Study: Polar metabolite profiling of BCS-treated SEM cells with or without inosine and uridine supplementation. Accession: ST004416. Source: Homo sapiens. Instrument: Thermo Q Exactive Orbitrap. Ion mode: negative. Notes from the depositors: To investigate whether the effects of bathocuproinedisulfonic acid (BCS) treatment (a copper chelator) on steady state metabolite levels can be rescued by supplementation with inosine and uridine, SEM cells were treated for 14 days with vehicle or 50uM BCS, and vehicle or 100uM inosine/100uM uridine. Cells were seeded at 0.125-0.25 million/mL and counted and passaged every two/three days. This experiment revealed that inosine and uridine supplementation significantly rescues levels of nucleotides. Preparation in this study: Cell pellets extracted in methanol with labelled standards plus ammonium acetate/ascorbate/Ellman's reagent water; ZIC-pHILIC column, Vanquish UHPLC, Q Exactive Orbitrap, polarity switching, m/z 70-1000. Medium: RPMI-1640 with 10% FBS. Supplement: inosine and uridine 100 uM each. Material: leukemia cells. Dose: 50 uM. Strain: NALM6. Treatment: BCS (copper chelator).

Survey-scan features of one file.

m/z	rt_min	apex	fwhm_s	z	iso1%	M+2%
94.981	0.44	3.9e6	6	-	-	-
94.981	0.54	3.9e6	11	-	-	-
94.981	1.08	3.8e6	26	1	1	-
94.981	1.32	3.6e6	5	-	-	-
94.981	1.42	3.6e6	11	-	-	-
255.233	1.89	1.9e7	22	1	19	2
283.264	1.89	1.3e7	21	1	22	3
227.202	1.91	3.8e6	21	1	18	-
885.554	1.95	8.2e6	26	1	53	23
788.549	1.95	4.3e6	16	-	-	-
260.992	1.98	3.2e6	19	-	-	-
423.020	1.98	2.7e6	17	-	-	-
851.003	2.00	3.3e6	11	-	-	-
379.027	2.00	2.3e6	17	-	-	-
420.033	2.00	2.2e6	19	-	-	-
789.552	2.00	2.0e6	16	1	27	-
847.005	2.02	1.1e8	18	1	40	25
94.114	2.02	4.8e6	18	-	-	-
832.987	2.02	2.2e6	17	1	46	23
422.996	2.04	7.3e8	19	1	18	8
379.007	2.04	6.6e8	19	1	18	9
226.018	2.04	1.8e8	21	1	9	5
153.998	2.04	1.2e8	21	1	6	4
333.014	2.04	8.7e7	19	1	15	11
306.985	2.04	5.7e7	19	1	12	9
350.975	2.04	4.7e7	19	1	15	10
242.013	2.04	3.6e7	21	1	8	5
152.990	2.04	1.4e7	21	-	-	-
332.006	2.04	1.0e7	19	-	-	-
454.968	2.04	8.7e6	18	1	22	-
349.009	2.04	8.4e6	21	1	18	10
364.987	2.04	6.5e6	13	1	19	14
265.029	2.04	5.9e6	18	1	14	6
180.014	2.04	4.8e6	18	-	-	-
275.979	2.04	3.9e6	15	-	-	-
820.574	2.04	3.4e6	72	-	-	-
347.034	2.04	3.3e6	19	-	-	-
766.544	2.04	3.0e6	54	1	47	-
212.003	2.04	2.5e6	16	-	-	-
224.003	2.04	2.5e6	19	-	-	-
259.984	2.04	2.2e6	19	-	-	-
151.982	2.04	2.0e6	9	-	-	-
276.987	2.06	4.2e6	16	1	18	14
850.005	2.08	9.7e6	18	-	-	-
408.981	2.08	7.0e6	19	1	21	15
364.989	2.10	5.7e6	10	1	21	16
374.245	2.10	2.9e6	23	-	-	-
157.124	2.12	5.0e6	13	-	-	-
242.177	2.17	1.3e7	13	1	16	-
258.008	2.17	2.8e6	22	1	12	-
205.160	2.17	2.2e6	16	1	15	-
143.109	2.17	2.1e6	14	-	-	-
192.050	2.19	5.0e6	13	1	15	-
333.091	2.19	4.1e6	13	1	23	-
228.161	2.21	3.9e6	9	1	11	-
214.146	2.29	2.0e6	8	1	14	-
115.078	2.31	2.0e6	8	1	13	-
135.058	2.39	2.1e7	14	1	7	-
129.057	2.39	6.3e6	14	1	7	-
236.003	2.39	4.2e6	13	-	-	-
199.976	2.39	2.4e6	13	1	9	38
192.013	2.39	2.2e6	12	1	10	-
277.029	2.39	2.0e6	10	1	19	-
155.987	2.40	1.2e7	13	1	7	34
703.999	2.40	4.7e6	12	1	33	16
148.995	2.40	3.9e6	9	-	-	-
661.057	2.40	2.8e6	15	1	29	12
161.037	2.40	2.1e6	12	1	10	-
259.031	2.44	9.9e6	26	1	5	-
259.532	2.56	2.8e6	28	-	-	-
94.981	2.58	4.0e6	55	-	-	-
646.987	2.63	4.6e6	35	-	-	-
190.055	2.63	2.1e6	18	1	8	-
94.981	2.73	3.8e6	26	-	-	-
178.993	2.77	1.5e7	31	1	8	4
148.995	2.77	8.7e6	31	-	-	-
222.982	2.77	2.0e6	33	-	-	-
110.992	2.79	5.0e6	5	-	-	-
460.904	2.79	2.5e6	21	1	19	-
126.970	2.85	6.6e6	7	-	-	-
110.992	2.86	8.5e6	3	-	-	-
458.909	2.88	1.5e7	21	1	21	-
427.940	2.90	3.8e7	24	-	-	-
429.935	2.90	5.1e6	20	1	10	5
124.995	2.92	4.0e6	8	-	-	-
110.992	2.94	1.5e7	9	-	-	-
122.992	2.94	1.3e7	8	-	-	-
426.937	2.96	2.3e8	24	-	-	-
428.932	2.98	3.0e7	23	-	-	-
292.964	2.98	1.1e7	32	1	12	15
338.957	2.98	7.7e6	20	1	15	17
365.975	2.98	7.3e6	16	1	16	-
136.005	2.98	2.6e6	45	-	-	-
228.951	3.04	1.3e7	39	-	-	-
382.947	3.04	3.5e6	34	1	19	-
184.962	3.06	7.2e7	39	1	7	9
126.969	3.06	1.3e7	17	1	6	-
142.964	3.06	3.9e6	42	-	-	-
110.992	3.08	4.1e7	13	-	-	-
154.964	3.08	3.2e7	40	1	7	9
218.104	3.08	3.0e6	21	-	-	-
123.010	3.08	2.6e6	32	-	-	-
257.869	3.09	2.9e6	7	-	-	-
106.997	3.11	2.1e6	9	-	-	-
822.912	3.13	7.1e6	36	-	-	-
258.008	3.13	2.8e6	8	-	-	-
395.014	3.13	2.2e6	8	-	-	-
151.982	3.15	4.0e6	14	-	-	-
410.959	3.15	3.5e6	24	-	-	-
289.953	3.15	3.1e6	29	-	-	-
153.989	3.15	2.5e6	23	-	-	-
824.910	3.15	2.4e6	30	-	-	-
170.959	3.15	2.2e6	30	-	-	-
122.993	3.17	3.7e7	6	-	-	-
106.997	3.17	2.7e6	5	-	-	-
94.996	3.17	2.7e6	10	-	-	-
87.996	3.19	2.4e6	38	-	-	-
110.992	3.23	4.8e7	6	-	-	-
140.983	3.23	1.3e7	15	-	-	-
226.008	3.23	3.2e6	14	-	-	-
395.007	3.23	2.1e6	23	-	-	-
823.916	3.25	2.6e6	48	-	-	-
229.959	3.27	5.3e6	98	-	-	-
818.971	3.29	2.2e6	29	-	-	-
152.984	3.31	2.0e6	13	-	-	-
153.994	3.32	1.2e7	25	1	13	-
151.982	3.32	6.0e6	10	-	-	-
124.000	3.32	3.6e6	23	-	-	-
258.998	3.32	2.1e6	21	-	-	-
94.996	3.34	4.2e6	14	-	-	-
259.970	3.34	2.9e6	17	-	-	-
258.011	3.34	2.2e6	18	-	-	-
168.985	3.36	9.1e6	107	-	-	-
257.874	3.36	5.6e6	39	-	-	-
306.967	3.36	3.3e6	20	-	-	-
106.997	3.38	4.4e6	15	-	-	-
257.955	3.38	2.0e6	15	-	-	-
197.481	3.40	3.5e6	42	-	-	-
262.983	3.40	2.4e6	25	-	-	-
353.974	3.42	2.3e6	23	-	-	-
395.172	3.44	3.4e6	14	-	-	-
257.867	3.44	2.8e6	11	-	-	-
129.021	3.46	5.8e6	14	-	-	-
138.992	3.46	3.0e6	23	-	-	-
155.977	3.46	2.6e6	14	-	-	-
122.992	3.48	5.8e7	29	-	-	-
151.982	3.48	7.5e6	10	-	-	-
197.978	3.48	3.6e6	28	-	-	-
82.996	3.48	2.8e6	48	-	-	-
153.990	3.48	2.6e6	17	-	-	-
395.995	3.48	2.4e6	29	-	-	-
394.756	3.53	4.4e6	21	-	-	-
193.008	3.55	1.1e7	103	-	-	-
257.951	3.57	2.4e6	10	-	-	-
94.996	3.59	4.6e6	25	-	-	-
218.990	3.59	2.1e6	26	-	-	-
106.997	3.61	4.7e6	5	-	-	-
241.974	3.61	2.3e6	40	-	-	-
154.986	3.63	1.1e7	46	1	12	-
277.995	3.67	4.9e6	48	-	-	-
261.989	3.67	2.4e6	37	-	-	-
201.022	3.69	4.1e6	91	-	-	-
152.986	3.71	2.4e6	10	-	-	-
233.977	3.71	2.0e6	20	-	-	-
87.885	3.73	1.9e7	34	-	-	-
155.994	3.73	1.2e7	47	-	-	-
87.997	3.73	5.4e6	36	-	-	-
164.990	3.73	3.8e6	72	-	-	-
198.003	3.73	3.2e6	93	-	-	-
395.015	3.73	3.0e6	21	-	-	-
121.000	3.73	2.6e6	70	-	-	-
154.995	3.73	2.3e6	24	-	-	-
305.970	3.75	6.9e6	70	-	-	-
258.095	3.75	5.9e6	13	-	-	-
258.008	3.75	4.4e6	34	-	-	-
243.985	3.75	3.1e6	78	-	-	-
257.951	3.75	3.1e6	10	-	-	-
110.992	3.76	5.9e7	5	1	8	-
395.174	3.76	5.0e6	20	-	-	-
123.996	3.76	4.5e6	65	-	-	-
395.995	3.76	2.8e6	13	-	-	-
278.983	3.76	2.5e6	29	-	-	-
350.975	3.78	1.7e8	100	1	15	-
260.987	3.78	2.8e7	100	-	-	-
256.974	3.78	6.0e6	98	-	-	-
174.003	3.78	3.5e6	85	-	-	-
175.983	3.78	2.9e6	39	-	-	-
138.982	3.78	2.9e6	32	-	-	-
261.974	3.80	5.7e6	47	-	-	-
106.997	3.80	5.6e6	13	-	-	-
202.988	3.80	3.1e6	75	-	-	-
151.982	3.82	7.6e6	23	-	-	-
215.995	3.82	7.5e6	79	-	-	-
139.987	3.82	5.8e6	38	-	-	-
257.959	3.82	5.3e6	59	-	-	-
394.749	3.82	3.7e6	7	-	-	-
205.975	3.82	2.9e6	82	-	-	-
155.977	3.82	2.7e6	30	-	-	-
207.983	3.82	2.7e6	18	-	-	-
110.992	3.84	5.8e7	5	-	-	-
227.005	3.84	1.9e7	100	-	-	-
153.994	3.84	1.4e7	61	-	-	-
154.986	3.84	1.3e7	59	-	-	-
258.000	3.84	9.1e6	94	-	-	-
258.092	3.84	8.1e6	29	-	-	-
257.867	3.84	5.5e6	8	-	-	-
244.973	3.86	9.0e6	97	-	-	-
138.987	3.88	4.3e8	100	-	-	-
229.987	3.88	2.8e8	100	-	-	-
275.979	3.88	6.7e7	99	-	-	-
273.976	3.88	6.7e7	98	-	-	-
122.992	3.88	5.7e7	15	-	-	-
231.990	3.88	2.9e7	101	-	-	-
232.974	3.88	2.9e7	98	-	-	-
257.995	3.88	2.5e7	99	-	-	-
87.885	3.88	1.9e7	5	-	-	-
213.992	3.88	1.8e7	98	-	-	-
203.995	3.88	8.5e6	98	-	-	-
199.983	3.88	8.3e6	98	-	-	-
171.989	3.88	7.3e6	94	-	-	-
226.009	3.88	5.8e6	92	-	-	-
307.004	3.88	3.7e6	11	-	-	-
352.981	3.88	3.3e6	78	-	-	-
173.008	3.88	2.8e6	54	-	-	-
152.990	3.90	2.3e8	106	-	-	-
110.992	3.90	5.7e7	10	-	-	-
259.970	3.90	3.7e6	28	-	-	-
262.983	3.90	3.3e6	16	-	-	-
394.923	3.92	2.9e6	54	-	-	-
94.996	3.96	5.1e6	10	-	-	-
106.997	3.98	6.8e6	9	-	-	-
152.985	3.98	3.5e6	34	-	-	-
138.981	3.98	2.4e6	11	-	-	-
231.983	3.99	2.6e7	100	-	-	-
200.018	3.99	2.5e7	98	-	-	-
216.979	3.99	8.8e6	88	-	-	-
171.016	3.99	5.7e6	92	-	-	-
212.984	3.99	4.5e6	93	-	-	-
214.996	3.99	2.4e6	92	-	-	-
176.985	3.99	2.4e6	47	-	-	-
258.024	3.99	2.3e6	13	-	-	-
303.974	4.01	5.1e7	100	1	15	4
138.993	4.01	3.5e6	10	-	-	-
260.969	4.01	3.3e6	8	-	-	-
88.106	4.01	3.1e6	76	-	-	-
201.997	4.01	2.2e6	31	-	-	-
173.027	4.01	2.1e6	30	-	-	-
257.981	4.03	3.1e9	100	1	13	10
197.987	4.03	1.6e8	102	-	-	-
230.990	4.03	3.5e7	94	-	-	-
139.991	4.03	3.0e7	100	-	-	-
205.987	4.03	2.1e7	99	1	14	-
233.982	4.03	2.0e7	93	1	15	-
230.982	4.03	9.3e6	92	-	-	-
394.914	4.03	2.9e6	8	-	-	-
110.992	4.05	5.6e7	18	-	-	-
124.995	4.05	1.2e7	108	-	-	-
275.972	4.05	6.1e6	94	-	-	-
175.011	4.05	5.1e6	91	-	-	-
394.763	4.05	3.6e6	17	-	-	-
242.982	4.07	1.8e7	98	-	-	-
151.982	4.07	8.1e6	15	-	-	-
306.962	4.07	2.4e6	20	-	-	-
87.885	4.11	2.6e7	14	-	-	-
87.884	4.11	8.2e6	10	-	-	-
258.097	4.11	3.5e6	14	-	-	-
188.985	4.11	2.7e6	32	-	-	-
274.980	4.13	9.0e6	93	-	-	-
277.975	4.13	6.9e6	91	-	-	-
201.993	4.13	5.5e6	84	-	-	-
225.997	4.13	4.7e6	41	-	-	-
177.980	4.13	3.9e6	80	-	-	-
257.951	4.13	3.5e6	21	-	-	-
228.997	4.13	3.3e6	85	-	-	-
394.908	4.13	2.5e6	14	-	-	-
215.988	4.13	2.1e6	30	-	-	-
257.970	4.15	1.8e7	98	-	-	-
199.011	4.15	1.8e7	94	1	17	-
228.979	4.15	5.5e6	51	-	-	-
258.008	4.15	5.4e6	16	-	-	-
154.997	4.15	4.2e6	43	-	-	-
153.990	4.15	3.2e6	45	-	-	-
108.004	4.15	2.9e6	14	-	-	-
164.019	4.15	2.4e6	57	-	-	-
228.009	4.17	3.1e6	26	-	-	-
277.990	4.17	2.9e6	11	-	-	-
87.885	4.19	2.3e7	6	-	-	-
259.970	4.19	3.6e6	8	-	-	-
152.985	4.19	3.3e6	16	-	-	-
307.989	4.21	7.4e7	97	1	10	-
260.980	4.21	3.5e7	100	-	-	-
214.988	4.21	3.7e6	87	-	-	-
174.985	4.22	2.4e7	90	-	-	-
94.996	4.22	5.1e6	16	-	-	-
201.002	4.22	4.9e6	91	-	-	-
232.986	4.22	4.2e6	17	-	-	-
154.995	4.22	2.0e6	22	-	-	-
352.971	4.24	1.7e7	98	1	20	-
257.963	4.24	8.5e6	99	-	-	-
129.021	4.24	2.2e6	26	-	-	-
138.993	4.26	3.3e6	24	-	-	-
138.982	4.26	2.7e6	21	-	-	-
168.046	4.28	2.3e6	76	-	-	-
228.013	4.30	1.4e7	102	-	-	-
398.956	4.30	6.5e6	48	-	-	-
162.003	4.30	6.3e6	85	-	-	-
261.996	4.30	6.3e6	61	-	-	-
106.997	4.30	5.0e6	15	-	-	-
305.978	4.30	2.2e6	16	-	-	-
397.963	4.32	4.2e7	92	-	-	-
196.980	4.32	3.3e7	94	-	-	-
87.885	4.32	2.7e7	12	-	-	-
123.988	4.32	3.3e6	92	-	-	-
98.743	4.34	6.1e6	99	-	-	-
152.985	4.34	3.6e6	14	-	-	-
232.993	4.36	4.8e6	48	-	-	-
260.992	4.38	3.4e7	88	-	-	-
394.938	4.38	2.1e7	93	-	-	-
204.979	4.38	8.1e6	90	-	-	-
309.984	4.38	7.7e6	76	-	-	-
395.171	4.38	5.7e6	46	-	-	-
175.487	4.38	4.8e6	24	-	-	-
110.992	4.40	5.7e7	7	-	-	-
172.024	4.40	1.0e7	98	-	-	-
301.011	4.40	6.2e6	61	-	-	-
321.985	4.40	4.4e6	29	-	-	-
153.990	4.40	3.0e6	10	-	-	-
257.955	4.40	2.1e6	8	-	-	-
258.089	4.42	6.9e6	23	-	-	-
140.992	4.42	2.6e6	74	-	-	-
257.868	4.44	7.0e6	23	-	-	-
185.970	4.44	5.3e6	91	-	-	-
134.008	4.44	4.2e6	25	-	-	-
189.993	4.44	3.7e6	71	-	-	-
197.978	4.44	3.6e6	48	-	-	-
153.998	4.47	2.8e8	94	1	7	-
110.992	4.47	5.3e7	17	-	-	-
276.988	4.47	2.6e7	91	-	-	-
245.982	4.47	1.1e7	99	-	-	-
395.007	4.47	4.7e6	48	-	-	-
152.986	4.47	3.8e6	31	-	-	-
235.978	4.47	3.0e6	74	-	-	-
306.985	4.49	5.6e8	98	-	-	-
169.993	4.49	1.4e8	100	-	-	-
138.021	4.49	2.6e7	99	-	-	-
140.983	4.49	2.3e7	88	-	-	-
135.987	4.49	7.8e6	91	-	-	-
124.000	4.49	7.4e6	77	-	-	-
398.967	4.49	6.2e6	29	-	-	-
395.179	4.49	5.8e6	24	-	-	-
791.016	4.49	4.4e6	59	-	-	-
112.988	4.49	4.0e6	23	-	-	-
178.988	4.49	2.3e6	10	-	-	-
198.991	4.51	1.4e7	94	-	-	-
151.982	4.51	1.0e7	36	-	-	-
107.992	4.51	8.1e6	107	-	-	-
395.995	4.51	3.6e6	44	-	-	-
394.930	4.53	7.4e6	83	-	-	-
212.018	4.53	2.8e6	75	-	-	-
170.996	4.55	9.6e6	97	-	-	-
257.872	4.55	7.8e6	46	-	-	-
394.757	4.55	6.4e6	36	-	-	-
234.970	4.55	4.1e6	66	-	-	-
258.025	4.55	2.6e6	16	-	-	-
233.977	4.55	2.4e6	6	-	-	-
170.993	4.55	2.2e6	11	-	-	-
259.970	4.57	4.5e6	30	-	-	-
184.023	4.57	2.4e6	22	-	-	-
87.885	4.59	3.0e7	5	-	-	-
87.883	4.59	9.7e6	11	-	-	-
257.959	4.59	4.8e6	37	-	-	-
123.996	4.59	4.2e6	28	-	-	-
188.985	4.59	3.3e6	9	-	-	-
175.983	4.59	2.3e6	45	-	-	-
790.941	4.61	6.3e8	69	1	35	25
394.751	4.61	5.9e6	24	-	-	-
94.996	4.61	5.3e6	25	-	-	-
394.923	4.61	4.4e6	40	-	-	-
395.015	4.61	4.2e6	39	-	-	-
139.024	4.61	2.8e6	22	-	-	-
173.007	4.61	2.0e6	20	-	-	-
394.986	4.63	1.4e7	94	-	-	-
87.997	4.63	9.3e6	53	-	-	-
258.096	4.63	6.3e6	17	-	-	-
88.107	4.63	3.9e6	41	-	-	-
207.983	4.63	2.2e6	26	-	-	-
260.970	4.63	2.2e6	13	-	-	-
88.218	4.63	2.0e6	7	-	-	-
261.980	4.65	2.7e7	98	-	-	-
155.994	4.65	1.5e7	49	-	-	-
217.987	4.65	1.0e7	97	-	-	-
262.988	4.65	3.9e6	29	-	-	-
273.969	4.65	2.1e6	7	-	-	-
394.965	4.67	2.9e9	99	1	17	9
308.981	4.67	5.5e7	94	-	-	-
106.997	4.67	5.0e6	7	-	-	-
584.976	4.67	4.6e6	13	-	-	-
88.108	4.67	2.6e6	38	-	-	-
154.997	4.67	2.2e6	11	-	-	-
135.987	4.70	6.8e6	13	-	-	-
